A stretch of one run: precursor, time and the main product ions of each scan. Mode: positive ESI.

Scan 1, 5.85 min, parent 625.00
m/z=112.113 rel=303;
m/z=114.092 rel=123;
m/z=135.081 rel=73;
m/z=149.024 rel=119;
m/z=207.067 rel=100;
m/z=229.048 rel=95;
m/z=240.175 rel=138;
m/z=244.207 rel=107;
m/z=293.173 rel=114;
m/z=398.193 rel=75;
m/z=425.180 rel=75;
m/z=463.288 rel=440;
m/z=464.292 rel=101;
m/z=477.267 rel=120;
m/z=507.314 rel=1000;
m/z=508.318 rel=246;
m/z=521.294 rel=137;
m/z=607.207 rel=154

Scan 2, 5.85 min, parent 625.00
m/z=112.112 rel=281;
m/z=114.092 rel=122;
m/z=149.024 rel=116;
m/z=207.067 rel=88;
m/z=229.049 rel=77;
m/z=240.175 rel=117;
m/z=244.206 rel=90;
m/z=293.174 rel=108;
m/z=398.193 rel=104;
m/z=412.267 rel=69;
m/z=425.181 rel=77;
m/z=463.288 rel=343;
m/z=464.290 rel=86;
m/z=477.268 rel=99;
m/z=507.314 rel=1000;
m/z=508.318 rel=240;
m/z=521.294 rel=125;
m/z=607.207 rel=89

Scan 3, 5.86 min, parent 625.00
m/z=112.112 rel=267;
m/z=114.092 rel=112;
m/z=149.024 rel=109;
m/z=207.067 rel=79;
m/z=240.176 rel=100;
m/z=244.207 rel=62;
m/z=252.176 rel=69;
m/z=293.173 rel=84;
m/z=398.193 rel=101;
m/z=412.267 rel=64;
m/z=425.179 rel=67;
m/z=463.287 rel=277;
m/z=464.290 rel=67;
m/z=477.266 rel=87;
m/z=487.164 rel=68;
m/z=507.314 rel=1000;
m/z=508.318 rel=243;
m/z=521.293 rel=123

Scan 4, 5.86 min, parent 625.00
m/z=112.112 rel=251;
m/z=114.092 rel=111;
m/z=123.081 rel=55;
m/z=135.081 rel=56;
m/z=149.024 rel=106;
m/z=207.066 rel=74;
m/z=240.176 rel=76;
m/z=244.207 rel=65;
m/z=252.175 rel=70;
m/z=293.174 rel=73;
m/z=359.204 rel=59;
m/z=398.194 rel=69;
m/z=463.288 rel=234;
m/z=477.268 rel=68;
m/z=487.165 rel=97;
m/z=507.315 rel=1000;
m/z=508.318 rel=228;
m/z=521.294 rel=120

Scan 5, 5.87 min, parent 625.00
m/z=112.112 rel=245;
m/z=114.092 rel=108;
m/z=123.080 rel=52;
m/z=149.024 rel=108;
m/z=207.065 rel=70;
m/z=228.172 rel=56;
m/z=240.176 rel=88;
m/z=244.207 rel=61;
m/z=252.175 rel=55;
m/z=293.173 rel=57;
m/z=359.204 rel=91;
m/z=463.288 rel=192;
m/z=477.268 rel=61;
m/z=487.165 rel=124;
m/z=507.314 rel=1000;
m/z=508.317 rel=234;
m/z=521.294 rel=119;
m/z=523.289 rel=53

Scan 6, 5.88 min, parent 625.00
m/z=112.113 rel=250;
m/z=114.092 rel=106;
m/z=123.081 rel=54;
m/z=149.024 rel=120;
m/z=207.066 rel=78;
m/z=240.175 rel=105;
m/z=244.207 rel=67;
m/z=252.175 rel=51;
m/z=265.108 rel=53;
m/z=359.204 rel=132;
m/z=363.143 rel=52;
m/z=438.320 rel=68;
m/z=463.288 rel=169;
m/z=477.267 rel=59;
m/z=487.164 rel=135;
m/z=507.314 rel=1000;
m/z=508.318 rel=236;
m/z=521.293 rel=115

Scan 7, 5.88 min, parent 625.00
m/z=112.112 rel=260;
m/z=114.092 rel=108;
m/z=123.082 rel=63;
m/z=135.081 rel=55;
m/z=149.024 rel=150;
m/z=207.066 rel=86;
m/z=240.175 rel=133;
m/z=244.206 rel=69;
m/z=252.175 rel=55;
m/z=359.204 rel=163;
m/z=363.143 rel=56;
m/z=438.322 rel=110;
m/z=463.287 rel=151;
m/z=487.164 rel=129;
m/z=507.314 rel=1000;
m/z=508.317 rel=235;
m/z=521.294 rel=141;
m/z=565.320 rel=58

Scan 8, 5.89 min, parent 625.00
m/z=105.034 rel=89;
m/z=112.113 rel=254;
m/z=114.092 rel=107;
m/z=123.081 rel=62;
m/z=149.023 rel=138;
m/z=207.066 rel=88;
m/z=240.175 rel=143;
m/z=244.207 rel=72;
m/z=261.232 rel=64;
m/z=321.168 rel=67;
m/z=359.205 rel=175;
m/z=438.321 rel=116;
m/z=463.288 rel=134;
m/z=487.164 rel=93;
m/z=507.314 rel=1000;
m/z=508.317 rel=245;
m/z=521.293 rel=158;
m/z=565.320 rel=67

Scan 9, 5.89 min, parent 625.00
m/z=105.034 rel=203;
m/z=112.113 rel=265;
m/z=114.092 rel=106;
m/z=149.024 rel=129;
m/z=207.066 rel=95;
m/z=240.175 rel=135;
m/z=244.206 rel=74;
m/z=261.233 rel=100;
m/z=321.168 rel=67;
m/z=359.204 rel=192;
m/z=413.122 rel=190;
m/z=438.322 rel=83;
m/z=463.288 rel=119;
m/z=507.314 rel=1000;
m/z=508.318 rel=244;
m/z=521.292 rel=155;
m/z=565.319 rel=75;
m/z=621.223 rel=75

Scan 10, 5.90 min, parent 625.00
m/z=105.034 rel=362;
m/z=112.113 rel=284;
m/z=114.092 rel=115;
m/z=149.024 rel=115;
m/z=207.066 rel=94;
m/z=240.176 rel=117;
m/z=261.233 rel=131;
m/z=291.085 rel=135;
m/z=359.204 rel=189;
m/z=413.122 rel=431;
m/z=414.125 rel=91;
m/z=463.288 rel=107;
m/z=507.315 rel=1000;
m/z=508.318 rel=243;
m/z=521.294 rel=173;
m/z=563.306 rel=89;
m/z=565.320 rel=85;
m/z=621.223 rel=71

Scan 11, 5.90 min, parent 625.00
m/z=105.034 rel=539;
m/z=112.112 rel=272;
m/z=114.092 rel=111;
m/z=149.024 rel=117;
m/z=207.066 rel=95;
m/z=240.176 rel=100;
m/z=251.091 rel=102;
m/z=261.233 rel=173;
m/z=291.084 rel=222;
m/z=359.204 rel=229;
m/z=413.121 rel=716;
m/z=414.124 rel=140;
m/z=463.288 rel=93;
m/z=507.314 rel=1000;
m/z=508.317 rel=241;
m/z=521.293 rel=168;
m/z=563.304 rel=169;
m/z=565.319 rel=93

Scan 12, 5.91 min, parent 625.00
m/z=105.034 rel=605;
m/z=112.113 rel=290;
m/z=114.091 rel=111;
m/z=149.024 rel=149;
m/z=207.066 rel=113;
m/z=251.092 rel=123;
m/z=261.233 rel=198;
m/z=291.084 rel=262;
m/z=359.204 rel=268;
m/z=406.303 rel=150;
m/z=413.121 rel=908;
m/z=414.125 rel=185;
m/z=507.314 rel=1000;
m/z=508.318 rel=237;
m/z=521.293 rel=174;
m/z=551.340 rel=149;
m/z=563.304 rel=203;
m/z=623.202 rel=127

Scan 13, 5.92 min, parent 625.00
m/z=105.034 rel=546;
m/z=112.112 rel=310;
m/z=114.091 rel=120;
m/z=149.024 rel=175;
m/z=207.066 rel=136;
m/z=261.233 rel=175;
m/z=291.084 rel=210;
m/z=359.204 rel=310;
m/z=403.101 rel=121;
m/z=406.304 rel=178;
m/z=413.121 rel=699;
m/z=414.125 rel=139;
m/z=507.314 rel=1000;
m/z=508.317 rel=233;
m/z=521.293 rel=184;
m/z=551.340 rel=241;
m/z=563.304 rel=192;
m/z=623.201 rel=219

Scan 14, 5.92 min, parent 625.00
m/z=105.034 rel=397;
m/z=112.112 rel=332;
m/z=114.092 rel=131;
m/z=149.024 rel=197;
m/z=207.066 rel=146;
m/z=261.233 rel=124;
m/z=291.085 rel=137;
m/z=359.204 rel=363;
m/z=397.127 rel=189;
m/z=403.100 rel=138;
m/z=406.305 rel=154;
m/z=413.121 rel=395;
m/z=507.314 rel=1000;
m/z=508.317 rel=232;
m/z=521.294 rel=189;
m/z=551.340 rel=336;
m/z=557.164 rel=159;
m/z=623.201 rel=292

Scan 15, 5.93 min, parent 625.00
m/z=105.034 rel=249;
m/z=112.112 rel=372;
m/z=114.092 rel=141;
m/z=149.024 rel=221;
m/z=207.065 rel=123;
m/z=359.204 rel=393;
m/z=389.252 rel=119;
m/z=397.126 rel=253;
m/z=403.101 rel=129;
m/z=406.304 rel=115;
m/z=413.121 rel=185;
m/z=507.314 rel=1000;
m/z=508.318 rel=244;
m/z=521.293 rel=189;
m/z=551.341 rel=435;
m/z=557.163 rel=308;
m/z=565.319 rel=121;
m/z=623.201 rel=323

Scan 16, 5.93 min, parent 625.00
m/z=105.034 rel=162;
m/z=112.112 rel=395;
m/z=114.092 rel=137;
m/z=149.024 rel=223;
m/z=207.066 rel=143;
m/z=240.176 rel=127;
m/z=244.206 rel=121;
m/z=359.204 rel=400;
m/z=389.252 rel=136;
m/z=397.126 rel=281;
m/z=507.314 rel=1000;
m/z=508.317 rel=243;
m/z=521.293 rel=206;
m/z=551.340 rel=532;
m/z=552.343 rel=138;
m/z=557.163 rel=456;
m/z=565.320 rel=141;
m/z=623.201 rel=265

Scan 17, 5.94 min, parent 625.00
m/z=112.113 rel=411;
m/z=114.092 rel=146;
m/z=149.024 rel=203;
m/z=207.066 rel=127;
m/z=240.175 rel=145;
m/z=244.206 rel=124;
m/z=359.204 rel=381;
m/z=389.251 rel=166;
m/z=397.126 rel=221;
m/z=507.314 rel=1000;
m/z=508.318 rel=229;
m/z=521.294 rel=217;
m/z=551.341 rel=641;
m/z=552.343 rel=178;
m/z=557.164 rel=700;
m/z=558.167 rel=168;
m/z=565.320 rel=144;
m/z=623.201 rel=174

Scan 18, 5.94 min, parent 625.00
m/z=112.113 rel=431;
m/z=114.092 rel=149;
m/z=149.024 rel=202;
m/z=240.175 rel=145;
m/z=244.206 rel=130;
m/z=321.169 rel=138;
m/z=347.270 rel=135;
m/z=359.204 rel=377;
m/z=389.252 rel=201;
m/z=474.268 rel=149;
m/z=507.314 rel=910;
m/z=508.319 rel=221;
m/z=521.292 rel=205;
m/z=551.341 rel=733;
m/z=552.344 rel=184;
m/z=557.163 rel=1000;
m/z=558.166 rel=247;
m/z=565.321 rel=136

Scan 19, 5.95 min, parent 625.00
m/z=112.113 rel=405;
m/z=114.091 rel=126;
m/z=149.024 rel=191;
m/z=207.066 rel=114;
m/z=240.175 rel=135;
m/z=256.206 rel=108;
m/z=321.168 rel=118;
m/z=359.204 rel=289;
m/z=389.251 rel=239;
m/z=474.269 rel=134;
m/z=507.314 rel=747;
m/z=508.318 rel=176;
m/z=521.293 rel=166;
m/z=551.340 rel=719;
m/z=552.344 rel=192;
m/z=557.163 rel=1000;
m/z=558.166 rel=252;
m/z=565.318 rel=119

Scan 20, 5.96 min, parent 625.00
m/z=112.112 rel=429;
m/z=114.092 rel=137;
m/z=149.024 rel=219;
m/z=207.066 rel=127;
m/z=240.175 rel=146;
m/z=244.206 rel=141;
m/z=254.193 rel=155;
m/z=321.168 rel=127;
m/z=359.204 rel=290;
m/z=389.251 rel=328;
m/z=507.314 rel=711;
m/z=508.317 rel=166;
m/z=521.293 rel=167;
m/z=551.341 rel=862;
m/z=552.343 rel=235;
m/z=557.163 rel=1000;
m/z=558.167 rel=246;
m/z=565.320 rel=139

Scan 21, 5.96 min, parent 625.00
m/z=112.113 rel=457;
m/z=114.092 rel=166;
m/z=149.023 rel=236;
m/z=207.067 rel=154;
m/z=240.175 rel=156;
m/z=244.206 rel=149;
m/z=254.193 rel=211;
m/z=256.206 rel=141;
m/z=359.205 rel=313;
m/z=389.251 rel=414;
m/z=507.314 rel=684;
m/z=508.317 rel=167;
m/z=521.293 rel=161;
m/z=551.341 rel=1000;
m/z=552.343 rel=268;
m/z=557.163 rel=679;
m/z=558.167 rel=174;
m/z=565.320 rel=153

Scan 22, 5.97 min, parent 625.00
m/z=112.112 rel=420;
m/z=114.092 rel=142;
m/z=149.024 rel=229;
m/z=207.066 rel=147;
m/z=240.175 rel=137;
m/z=244.206 rel=139;
m/z=254.192 rel=200;
m/z=256.206 rel=136;
m/z=359.204 rel=266;
m/z=389.251 rel=385;
m/z=403.101 rel=126;
m/z=507.314 rel=573;
m/z=508.318 rel=142;
m/z=521.293 rel=133;
m/z=551.340 rel=1000;
m/z=552.343 rel=270;
m/z=557.164 rel=329;
m/z=565.318 rel=133

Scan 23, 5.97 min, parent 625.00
m/z=112.112 rel=387;
m/z=114.092 rel=125;
m/z=149.024 rel=219;
m/z=207.066 rel=153;
m/z=240.176 rel=117;
m/z=244.206 rel=137;
m/z=254.192 rel=154;
m/z=256.206 rel=117;
m/z=359.204 rel=265;
m/z=389.251 rel=395;
m/z=403.101 rel=122;
m/z=507.314 rel=473;
m/z=508.317 rel=124;
m/z=519.387 rel=122;
m/z=551.340 rel=1000;
m/z=552.344 rel=261;
m/z=557.163 rel=120;
m/z=565.319 rel=131

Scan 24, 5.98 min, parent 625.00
m/z=112.113 rel=369;
m/z=114.092 rel=108;
m/z=149.024 rel=163;
m/z=207.066 rel=119;
m/z=240.175 rel=102;
m/z=244.206 rel=132;
m/z=252.175 rel=114;
m/z=254.191 rel=103;
m/z=256.206 rel=116;
m/z=359.205 rel=244;
m/z=389.251 rel=446;
m/z=390.256 rel=95;
m/z=403.100 rel=94;
m/z=507.314 rel=397;
m/z=519.388 rel=145;
m/z=551.341 rel=1000;
m/z=552.343 rel=245;
m/z=565.319 rel=141

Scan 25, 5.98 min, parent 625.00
m/z=112.112 rel=364;
m/z=114.092 rel=125;
m/z=149.024 rel=134;
m/z=207.066 rel=105;
m/z=244.207 rel=117;
m/z=252.176 rel=119;
m/z=256.206 rel=108;
m/z=359.205 rel=245;
m/z=389.252 rel=633;
m/z=390.255 rel=113;
m/z=403.231 rel=113;
m/z=413.122 rel=116;
m/z=503.227 rel=117;
m/z=507.314 rel=350;
m/z=519.389 rel=152;
m/z=551.341 rel=1000;
m/z=552.344 rel=263;
m/z=565.321 rel=135

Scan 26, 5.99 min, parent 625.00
m/z=112.112 rel=370;
m/z=114.092 rel=109;
m/z=149.024 rel=116;
m/z=152.107 rel=109;
m/z=244.206 rel=125;
m/z=252.175 rel=120;
m/z=256.206 rel=112;
m/z=359.204 rel=256;
m/z=389.251 rel=830;
m/z=390.255 rel=179;
m/z=403.231 rel=126;
m/z=413.121 rel=110;
m/z=503.227 rel=166;
m/z=507.315 rel=320;
m/z=519.388 rel=140;
m/z=551.340 rel=1000;
m/z=552.344 rel=274;
m/z=565.321 rel=144

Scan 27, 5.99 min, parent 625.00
m/z=112.112 rel=376;
m/z=114.092 rel=118;
m/z=135.081 rel=100;
m/z=149.023 rel=99;
m/z=244.206 rel=122;
m/z=252.175 rel=140;
m/z=256.206 rel=110;
m/z=359.204 rel=253;
m/z=389.251 rel=1000;
m/z=390.254 rel=183;
m/z=397.127 rel=108;
m/z=403.231 rel=171;
m/z=503.226 rel=176;
m/z=507.313 rel=245;
m/z=519.388 rel=95;
m/z=551.340 rel=994;
m/z=552.343 rel=254;
m/z=565.319 rel=142

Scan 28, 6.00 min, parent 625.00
m/z=112.113 rel=336;
m/z=114.092 rel=104;
m/z=135.081 rel=111;
m/z=149.024 rel=107;
m/z=244.206 rel=106;
m/z=247.097 rel=108;
m/z=252.176 rel=141;
m/z=256.206 rel=105;
m/z=359.205 rel=224;
m/z=389.251 rel=1000;
m/z=390.255 rel=191;
m/z=403.230 rel=202;
m/z=503.227 rel=145;
m/z=507.313 rel=192;
m/z=551.340 rel=860;
m/z=552.344 rel=225;
m/z=565.320 rel=127;
m/z=607.331 rel=102

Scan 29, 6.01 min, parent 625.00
m/z=112.112 rel=292;
m/z=114.092 rel=87;
m/z=135.081 rel=119;
m/z=149.024 rel=105;
m/z=244.207 rel=101;
m/z=252.175 rel=111;
m/z=254.191 rel=91;
m/z=256.207 rel=95;
m/z=359.204 rel=182;
m/z=389.251 rel=1000;
m/z=390.255 rel=196;
m/z=403.231 rel=250;
m/z=503.227 rel=94;
m/z=507.315 rel=141;
m/z=551.341 rel=761;
m/z=552.345 rel=199;
m/z=565.320 rel=121;
m/z=607.330 rel=145

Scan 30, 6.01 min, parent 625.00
m/z=112.112 rel=246;
m/z=114.092 rel=75;
m/z=135.081 rel=110;
m/z=149.024 rel=99;
m/z=244.207 rel=83;
m/z=252.175 rel=91;
m/z=254.191 rel=73;
m/z=256.207 rel=76;
m/z=359.204 rel=125;
m/z=389.252 rel=1000;
m/z=390.255 rel=188;
m/z=403.230 rel=248;
m/z=507.314 rel=109;
m/z=517.175 rel=113;
m/z=551.341 rel=615;
m/z=552.344 rel=160;
m/z=565.320 rel=110;
m/z=607.330 rel=143

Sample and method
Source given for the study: cover crops
Study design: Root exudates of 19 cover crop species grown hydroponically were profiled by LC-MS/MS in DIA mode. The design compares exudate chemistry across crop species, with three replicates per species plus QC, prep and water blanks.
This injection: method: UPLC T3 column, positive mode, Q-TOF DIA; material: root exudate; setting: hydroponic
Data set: CoverCrop RootExudates LCMS/MS DIA
MassIVE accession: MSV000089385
